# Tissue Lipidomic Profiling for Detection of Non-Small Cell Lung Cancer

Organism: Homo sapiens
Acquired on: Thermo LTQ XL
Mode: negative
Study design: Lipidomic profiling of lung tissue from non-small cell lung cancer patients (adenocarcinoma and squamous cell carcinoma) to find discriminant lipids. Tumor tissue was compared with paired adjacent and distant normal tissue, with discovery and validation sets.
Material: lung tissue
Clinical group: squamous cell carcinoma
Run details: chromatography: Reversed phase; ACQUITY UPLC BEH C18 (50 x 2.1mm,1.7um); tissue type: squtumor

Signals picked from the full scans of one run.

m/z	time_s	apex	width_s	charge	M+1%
987.6350	778	5.6e4	24	-	-
705.5641	778	4.8e4	6	-	-
181.0793	778	4.6e4	15	-	-
117.0194	779	8.6e4	7	-	-
145.0032	779	6.3e4	51	-	-
221.0574	779	4.6e4	10	-	-
910.6448	780	2.6e5	38	-	-
207.0674	780	1.4e5	158	-	-
112.9811	780	1.0e5	62	-	-
114.9885	780	6.0e4	62	-	-
311.1158	780	5.4e4	13	-	-
1183.2998	780	5.4e4	15	1	102
149.0457	780	4.8e4	35	-	-
961.6604	781	6.5e4	22	-	-
103.0387	781	5.7e4	46	-	-
171.1017	781	4.8e4	13	-	-
657.5608	782	4.9e4	6	-	-
271.1035	783	9.1e4	26	-	-
1084.7145	783	5.1e4	17	-	-
875.6709	785	6.8e4	27	-	-
281.1048	785	5.7e4	20	-	-
240.9266	785	4.8e4	12	-	-
197.0822	786	4.6e4	10	-	-
296.0680	787	3.3e5	105	1	24
205.0513	787	7.5e4	53	-	-
112.9883	787	5.8e4	9	-	-
912.6496	787	5.7e4	14	-	-
223.1335	787	5.2e4	55	-	-
266.0881	788	1.5e5	29	-	-
163.0027	788	6.7e4	205	-	-
234.0664	788	5.5e4	13	-	-
648.9142	788	5.2e4	10	-	-
926.6328	792	8.7e4	21	-	-
211.0255	792	5.0e4	9	-	-
213.0774	792	4.9e4	10	-	-
195.0501	793	6.8e4	206	-	-
251.0350	793	6.5e4	35	-	-
117.0194	793	6.4e4	13	-	-
146.0447	793	5.6e4	13	-	-
235.0626	794	2.1e5	30	-	-
227.0570	794	5.9e4	90	-	-
181.0792	794	5.4e4	16	-	-
798.6563	795	2.3e5	20	-	-
677.5849	795	1.5e5	10	-	-
960.6557	795	1.1e5	37	-	-
720.4807	796	1.7e5	15	1	44
592.5675	796	1.4e5	18	1	36
861.6863	796	1.4e5	21	-	-
800.6188	796	1.1e5	10	-	-
901.7028	796	8.1e4	31	-	-
158.9775	796	6.9e4	8	-	-
194.0352	796	6.8e4	174	-	-
729.6133	797	2.5e5	13	1	52
771.6365	797	2.4e5	17	1	67
797.5912	797	2.2e5	29	-	-
835.6698	797	1.1e5	15	-	-
161.0094	797	1.0e5	31	-	-
125.0231	797	7.0e4	201	-	-
223.0274	797	4.7e4	8	-	-
111.0074	798	2.4e5	38	-	-
694.6189	798	1.2e5	7	-	-
900.6528	798	1.2e5	20	-	-
339.2001	798	1.0e5	54	-	-
154.9975	798	1.0e5	35	-	-
797.9653	798	1.0e5	12	2	90
473.2827	798	9.1e4	47	-	-
859.6186	798	8.4e4	6	-	-
218.0513	798	7.9e4	6	-	-
299.9192	798	6.3e4	10	-	-
458.4219	798	6.1e4	26	-	-
644.5981	800	5.5e5	13	1	52
990.7109	800	5.5e5	16	1	51
764.6036	800	4.0e5	9	1	43
797.6524	800	3.9e5	34	-	-
846.6596	800	1.8e5	8	-	-
713.6053	800	1.7e5	9	-	-
686.5858	800	1.3e5	13	-	-
815.5638	800	1.3e5	23	-	-
747.5196	800	1.2e5	18	-	-
915.5938	800	8.0e4	9	-	-
838.5980	800	7.3e4	18	-	-
214.4207	800	5.5e4	28	-	-
805.5820	801	4.0e5	23	-	-
937.6748	801	3.4e5	20	-	-
962.6867	801	3.3e5	16	1	53
674.6101	801	2.5e5	33	1	55
734.6304	801	1.8e5	10	1	65
704.5604	801	1.3e5	49	1	43
816.6135	801	1.3e5	20	-	-
687.5894	801	1.2e5	9	-	-
172.6524	801	9.9e4	9	-	-
1183.2982	801	7.8e4	12	2	141
769.6235	802	5.5e5	12	1	44
870.6677	802	5.1e5	18	-	-
755.5798	802	3.9e5	23	-	-
899.6480	802	2.9e5	14	-	-
746.4952	802	1.7e5	8	-	-
848.6517	802	1.7e5	24	-	-
618.5828	802	1.5e5	9	-	-
911.6478	802	1.5e5	35	-	-
